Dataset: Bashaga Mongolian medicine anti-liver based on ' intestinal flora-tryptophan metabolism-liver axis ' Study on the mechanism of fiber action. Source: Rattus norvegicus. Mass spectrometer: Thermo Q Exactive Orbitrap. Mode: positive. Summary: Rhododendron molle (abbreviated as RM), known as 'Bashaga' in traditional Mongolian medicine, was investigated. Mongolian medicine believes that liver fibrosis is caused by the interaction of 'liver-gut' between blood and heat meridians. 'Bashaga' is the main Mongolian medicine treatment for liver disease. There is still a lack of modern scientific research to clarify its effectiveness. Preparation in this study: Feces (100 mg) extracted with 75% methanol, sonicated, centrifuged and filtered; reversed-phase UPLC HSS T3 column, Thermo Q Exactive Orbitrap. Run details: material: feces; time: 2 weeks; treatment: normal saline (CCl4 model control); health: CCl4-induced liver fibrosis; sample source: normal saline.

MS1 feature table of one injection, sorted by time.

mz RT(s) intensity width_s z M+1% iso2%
261.149 284 3.5e5 13 - - -
474.330 284 2.5e5 20 - - -
422.313 284 1.6e5 15 - - -
277.144 284 1.5e5 20 - - -
381.262 284 1.3e5 26 - - -
723.376 284 1.3e5 15 - - -
667.236 284 1.3e5 9 - - -
125.060 284 1.1e5 46 - - -
381.225 284 1.0e5 15 - - -
469.332 286 4.1e5 22 - - -
489.358 286 4.0e5 18 - - -
464.320 286 3.2e5 15 - - -
500.322 286 1.9e5 17 - - -
214.253 286 1.6e5 9 - - -
529.350 286 1.3e5 35 - - -
319.190 286 1.1e5 11 - - -
423.275 288 9.1e5 7 - - -
316.285 288 8.0e5 15 1 18 -
255.134 288 4.7e5 9 - - -
487.342 288 4.0e5 18 1 30 -
480.352 288 2.9e5 11 - - -
382.222 288 2.0e5 13 - - -
526.286 288 1.6e5 15 - - -
528.281 288 1.3e5 9 - - -
228.269 290 2.0e6 9 1 17 -
389.269 290 1.5e6 11 1 28 -
439.321 290 1.5e6 18 1 27 -
405.311 290 5.3e5 9 - - -
421.310 290 4.4e5 18 - - -
382.332 290 3.9e5 7 - - -
200.228 290 3.8e5 50 - - -
121.029 290 2.1e5 28 - - -
393.315 290 1.7e5 18 - - -
531.366 290 1.6e5 70 - - -
201.235 290 1.2e5 42 - - -
879.341 290 1.2e5 9 - - -
155.987 290 1.1e5 57 - - -
228.196 293 1.1e6 9 - - -
475.342 293 6.2e5 11 1 35 -
413.374 293 5.6e5 9 - - -
593.333 293 5.5e5 11 1 44 -
232.133 293 5.1e5 9 - - -
313.237 293 5.0e5 11 - - -
353.230 293 4.3e5 20 - - -
309.279 293 4.3e5 13 - - -
250.178 293 2.7e5 9 - - -
193.159 293 2.2e5 18 - - -
441.283 293 1.6e5 9 - - -
137.988 293 1.6e5 13 - - -
211.169 293 1.5e5 11 - - -
296.230 293 1.3e5 18 - - -
367.282 293 1.3e5 9 - - -
233.190 293 1.1e5 22 - - -
231.138 293 1.1e5 15 - - -
123.056 293 1.1e5 131 - - -
160.984 293 1.0e5 48 - - -
256.300 295 1.8e6 9 - - -
471.347 295 1.5e6 11 1 32 -
425.341 295 1.2e6 18 1 30 -
453.336 295 1.2e6 11 - - -
617.331 295 1.0e6 9 1 35 -
443.352 295 8.4e5 15 1 28 -
491.373 295 7.0e5 9 - - -
513.355 295 6.9e5 9 - - -
423.362 295 6.6e5 13 - - -
180.102 295 5.6e5 11 - - -
438.345 295 5.3e5 9 - - -
407.331 295 3.8e5 13 1 32 -
801.309 295 3.4e5 9 - - -
505.299 295 3.3e5 11 - - -
483.316 295 3.2e5 13 - - -
207.175 295 3.2e5 11 - - -
419.331 295 3.0e5 15 - - -
435.326 295 2.8e5 11 - - -
629.402 295 1.9e5 9 - - -
461.362 295 1.6e5 7 - - -
231.175 295 1.5e5 17 - - -
439.357 297 8.9e5 17 - - -
421.347 297 3.5e5 15 - - -
433.331 297 3.4e5 11 - - -
325.238 297 1.3e5 9 - - -
412.254 299 1.7e6 9 - - -
298.274 299 1.1e6 13 1 19 -
280.264 299 9.9e5 13 1 19 -
363.301 299 6.4e5 11 - - -
688.374 299 4.2e5 11 - - -
485.326 299 3.0e5 13 1 34 -
200.230 299 2.6e5 20 - - -
412.291 299 2.4e5 13 - - -
693.330 299 2.3e5 15 - - -
409.256 299 1.7e5 18 - - -
417.246 299 1.2e5 9 - - -
467.316 299 1.1e5 22 - - -
351.253 299 1.0e5 22 - - -
910.724 301 6.6e5 11 - - -
653.257 301 5.8e5 13 - - -
329.157 301 4.5e5 11 - - -
295.191 301 4.1e5 7 - - -
277.180 301 3.2e5 17 - - -
272.259 301 3.1e5 9 - - -
195.102 301 3.0e5 11 - - -
356.267 301 2.9e5 11 - - -
209.081 301 1.5e5 13 - - -
307.227 301 1.3e5 20 - - -
602.411 301 1.2e5 13 - - -
175.112 301 1.0e5 33 - - -
324.202 304 9.5e5 11 - - -
223.133 304 8.0e5 9 - - -
407.279 304 4.7e5 11 - - -
404.327 304 3.6e5 9 - - -
307.175 304 1.6e5 9 - - -
130.154 304 1.2e5 20 - - -
239.164 304 1.1e5 18 - - -
367.332 306 1.6e6 7 1 22 -
459.283 306 1.0e6 11 1 23 8
437.302 306 7.2e5 13 - - -
419.290 306 4.9e5 13 - - -
393.170 306 2.9e5 9 - - -
515.327 306 2.0e5 11 - - -
326.704 306 1.9e5 15 - - -
497.295 308 1.0e5 13 - - -
286.310 310 2.3e5 9 - - -
318.300 312 2.0e6 13 - - -
437.340 312 1.9e6 17 - - -
375.290 312 1.6e6 15 1 21 -
161.133 312 1.5e6 11 1 12 -
221.117 312 1.2e6 7 - - -
275.201 312 1.1e6 11 1 27 -
426.233 312 1.0e6 9 - - -
412.233 312 9.1e5 11 1 24 -
389.269 312 8.9e5 9 1 26 -
514.323 312 8.6e5 15 - - -
355.191 312 8.6e5 7 - - -
258.279 312 8.1e5 7 - - -
135.117 312 7.7e5 9 - - -
247.170 312 7.1e5 9 - - -
441.337 312 6.8e5 24 - - -
125.986 312 6.1e5 15 - - -
623.246 312 5.4e5 11 - - -
243.211 312 5.3e5 13 - - -
189.164 312 5.2e5 20 - - -
489.358 312 5.2e5 9 1 31 -
147.117 312 4.8e5 11 - - -
519.278 312 4.7e5 9 - - -
203.180 312 4.3e5 11 - - -
289.216 312 4.0e5 9 - - -
215.180 312 3.9e5 20 - - -
149.133 312 3.8e5 20 - - -
181.123 312 3.7e5 11 - - -
475.341 312 3.7e5 13 - - -
209.060 312 3.7e5 9 - - -
121.101 312 3.3e5 11 - - -
119.086 312 3.2e5 15 - - -
369.262 312 3.0e5 9 - - -
201.164 312 2.9e5 17 - - -
233.154 312 2.9e5 11 - - -
261.185 312 2.9e5 13 - - -
151.035 312 2.8e5 15 - - -
203.107 312 2.7e5 11 - - -
445.295 312 2.7e5 15 - - -
191.107 312 2.1e5 9 - - -
480.315 312 2.1e5 11 - - -
589.283 312 2.0e5 9 - - -
481.277 312 1.9e5 9 - - -
180.990 312 1.8e5 17 - - -
499.304 312 1.7e5 26 - - -
570.312 312 1.7e5 11 - - -
287.201 312 1.6e5 11 - - -
417.336 312 1.4e5 39 - - -
185.133 312 1.4e5 11 - - -
229.144 312 1.3e5 39 - - -
279.232 314 1.3e6 15 1 19 -
158.154 314 1.3e6 9 - - -
281.248 314 1.3e6 9 - - -
175.148 314 6.9e5 11 - - -
263.237 314 4.5e5 15 - - -
412.246 314 4.5e5 13 - - -
321.258 314 4.4e5 9 - - -
133.101 314 4.1e5 11 - - -
487.238 314 4.1e5 9 - - -
487.342 314 3.9e5 15 - - -
207.138 314 3.8e5 11 - - -
195.138 314 3.8e5 11 - - -
488.245 314 3.7e5 9 - - -
229.195 314 3.0e5 11 - - -
584.327 314 2.7e5 17 - - -
163.148 314 2.6e5 15 - - -
203.143 314 2.3e5 11 - - -
208.040 314 2.1e5 15 - - -
223.169 314 1.8e5 13 - - -
105.070 314 1.7e5 13 - - -
179.107 314 1.7e5 31 - - -
427.284 314 1.7e5 15 - - -
533.345 314 1.6e5 33 - - -
430.263 314 1.5e5 9 - - -
339.252 314 1.4e5 11 - - -
102.128 314 1.2e5 11 - - -
403.248 314 1.2e5 9 - - -
127.039 314 1.1e5 41 - - -
875.476 317 7.9e5 9 1 45 -
617.330 317 4.7e5 22 - - -
335.258 319 1.5e6 9 - - -
447.320 319 6.8e5 11 - - -
317.248 319 6.0e5 7 - - -
309.242 319 3.0e5 11 - - -
367.246 319 2.7e5 20 - - -
457.295 319 1.7e5 13 - - -
208.061 319 1.1e5 20 - - -
362.290 319 1.1e5 9 - - -
407.327 321 1.8e6 9 1 24 -
225.149 321 1.4e6 9 - - -
421.346 321 1.2e6 15 1 35 -
425.339 321 1.1e6 11 1 28 -
305.186 321 9.4e5 13 - - -
318.159 321 8.5e5 6 2 27 -
455.316 321 7.3e5 11 1 31 -
635.314 321 6.5e5 6 - - -
475.378 321 6.0e5 9 - - -
658.327 321 5.5e5 13 1 34 -
593.333 321 4.8e5 11 1 24 -
443.352 321 4.7e5 11 - - -
177.164 321 4.2e5 13 - - -
923.499 321 4.0e5 6 - - -
221.190 321 2.4e5 11 - - -
278.220 321 1.2e5 9 - - -
231.174 321 1.1e5 13 - - -
435.326 323 1.0e6 13 1 36 -
270.328 323 5.3e5 9 - - -
270.335 323 3.0e5 22 - - -
395.295 323 2.3e5 22 - - -
445.331 323 2.1e5 22 - - -
325.696 323 2.1e5 13 2 59 -
328.285 323 2.0e5 11 - - -
686.252 323 1.6e5 9 - - -
305.211 323 1.6e5 15 - - -
167.070 325 1.1e6 9 - - -
427.173 325 1.0e6 9 - - -
473.326 325 9.2e5 11 1 34 -
602.620 325 7.3e5 9 - - -
575.601 325 6.4e5 9 - - -
413.305 325 5.0e5 13 - - -
193.086 325 4.6e5 15 - - -
751.372 325 4.3e5 15 - - -
409.346 325 3.6e5 15 - - -
563.340 325 3.2e5 11 - - -
112.520 325 3.2e5 46 - - -
186.222 325 2.7e5 15 - - -
663.283 325 2.7e5 13 - - -
387.253 325 2.5e5 17 - - -
541.358 325 1.8e5 9 - - -
296.145 325 1.6e5 24 - - -
463.306 325 1.4e5 26 - - -
545.323 325 1.4e5 44 - - -
470.276 328 1.2e6 13 1 24 -
467.277 328 6.4e5 20 1 20 -
313.274 328 5.4e5 17 - - -
485.288 328 4.4e5 22 - - -
746.416 328 4.4e5 20 1 43 -
449.266 328 4.3e5 15 - - -
467.301 328 4.0e5 15 - - -
327.268 328 2.9e5 7 - - -
130.967 328 2.8e5 113 - - -
427.357 328 2.8e5 11 - - -
154.005 328 2.7e5 70 - - -
249.185 328 2.7e5 13 - - -
399.326 328 2.5e5 44 - - -
507.270 328 2.3e5 9 - - -
293.248 328 2.0e5 26 - - -
299.237 328 1.5e5 15 - - -
128.089 328 1.4e5 48 - - -
157.989 328 1.2e5 31 - - -
236.173 328 1.2e5 87 - - -
411.362 328 1.1e5 11 - - -
286.274 330 1.9e6 13 1 18 -
464.320 330 8.4e5 9 1 35 -
277.180 330 8.0e5 11 - - -
448.325 330 7.0e5 9 1 27 -
466.336 330 5.4e5 15 1 43 -
132.081 330 5.2e5 11 - - -
483.311 330 2.1e5 9 - - -
450.405 332 1.7e6 9 1 25 -
475.252 332 9.2e5 9 - - -
107.086 332 8.3e5 13 - - -
256.146 332 7.9e5 7 - - -
501.321 332 6.4e5 9 - - -
399.213 332 4.0e5 11 - - -
262.144 332 2.9e5 9 - - -
603.365 332 2.9e5 24 - - -
489.358 332 2.8e5 11 - - -
660.453 332 1.9e5 11 - - -
425.275 332 1.8e5 9 - - -
319.227 332 1.7e5 13 - - -
263.164 332 1.6e5 15 - - -
447.347 332 1.1e5 17 - - -
517.350 332 1.1e5 9 - - -
226.123 334 1.0e6 7 - - -
487.342 334 8.7e5 13 1 33 -
469.332 334 8.0e5 11 - - -
351.337 334 6.5e5 7 - - -
470.332 334 5.4e5 13 - - -
172.170 334 4.3e5 11 - - -
337.252 334 4.0e5 13 - - -
415.321 334 3.4e5 11 - - -
451.320 334 3.4e5 11 1 42 -
335.220 334 3.1e5 18 - - -
388.306 334 2.6e5 17 - - -
333.206 334 2.2e5 9 - - -
284.331 336 1.9e6 18 1 22 -
396.311 336 8.5e5 7 - - -
156.121 336 7.7e5 83 - - -
316.321 336 4.6e5 11 - - -
415.212 336 2.9e5 11 - - -
383.327 336 2.5e5 9 - - -
180.081 336 1.6e5 9 - - -
555.338 336 1.6e5 11 - - -
356.280 338 1.6e6 9 - - -
572.364 338 1.5e6 13 1 24 -
337.235 338 1.1e6 9 - - -
315.253 338 1.0e6 9 - - -
582.343 338 5.5e5 9 - - -
577.319 338 4.5e5 13 - - -
261.221 338 3.8e5 9 - - -
200.230 338 2.3e5 15 - - -
647.325 338 1.5e5 31 - - -
243.211 338 1.3e5 11 - - -
123.117 338 1.0e5 15 - - -
299.258 341 1.4e6 11 1 19 20
382.244 341 1.1e6 11 - - -
263.237 341 8.0e5 11 - - -
404.299 341 7.0e5 9 1 17 -
332.316 341 6.3e5 9 - - -
385.237 341 5.3e5 9 - - -
281.248 341 4.7e5 15 - - -
339.251 341 3.9e5 15 - - -
466.364 341 3.4e5 18 - - -
387.199 341 3.1e5 11 - - -
540.265 341 2.7e5 13 - - -
443.315 341 2.5e5 13 - - -
307.263 341 2.3e5 7 - - -
245.226 341 1.8e5 13 - - -
179.143 341 1.5e5 13 - - -
329.269 341 1.3e5 13 - - -
317.269 341 1.2e5 11 - - -
484.276 343 2.1e6 9 1 19 -
489.231 343 7.6e5 9 - - -
369.261 343 4.5e5 20 - - -
311.258 343 4.2e5 22 - - -
284.295 343 3.6e5 15 - - -
359.286 343 2.0e5 13 - - -
272.295 343 1.7e5 33 - - -
186.957 343 1.3e5 46 - - -
425.342 345 1.4e6 15 1 30 -
441.373 345 1.0e6 9 - - -
317.248 345 3.4e5 9 - - -
330.300 347 9.5e5 11 1 22 -
333.167 347 3.9e5 9 - - -
237.112 347 3.4e5 9 - - -
209.118 347 3.0e5 9 - - -
293.175 347 2.1e5 9 - - -
219.138 347 1.6e5 15 - - -
457.331 349 2.0e6 9 1 31 -
439.321 349 1.2e6 11 1 26 -
716.369 349 8.5e5 15 1 31 -
375.290 349 7.6e5 9 - - -
443.352 349 7.5e5 13 1 31 -
721.325 349 6.4e5 13 1 29 -
304.300 349 6.0e5 9 - - -
410.218 349 5.1e5 9 - - -
642.369 349 3.5e5 33 1 37 -
554.281 349 3.4e5 22 - - -
339.268 349 3.0e5 20 - - -
671.412 349 2.8e5 15 - - -
426.405 349 2.1e5 9 - - -
395.331 349 2.0e5 11 - - -
411.326 349 1.9e5 13 - - -
329.005 349 1.8e5 18 - - -
805.461 349 1.3e5 13 - - -
327.008 349 1.3e5 20 - - -
245.154 349 1.2e5 13 - - -
429.337 349 1.2e5 87 - - -
122.547 352 1.0e6 35 - - -
647.509 352 8.6e5 22 1 36 -
453.336 352 8.2e5 17 - - -
199.988 352 6.5e5 200 - - -
448.244 352 5.0e5 13 - - -
335.258 352 4.8e5 7 - - -
401.232 352 4.7e5 13 - - -
200.247 352 4.5e5 72 - - -
285.242 352 4.0e5 11 - - -
277.143 352 2.5e5 15 - - -
441.225 352 2.3e5 13 - - -
559.236 352 1.3e5 17 - - -
130.522 352 1.3e5 26 - - -
207.138 352 1.1e5 13 - - -
519.314 352 1.1e5 24 - - -
435.322 354 5.3e5 13 - - -
457.304 354 3.3e5 13 - - -
411.361 354 2.4e5 19 - - -
112.518 354 1.5e5 67 - - -
409.256 354 1.4e5 15 - - -
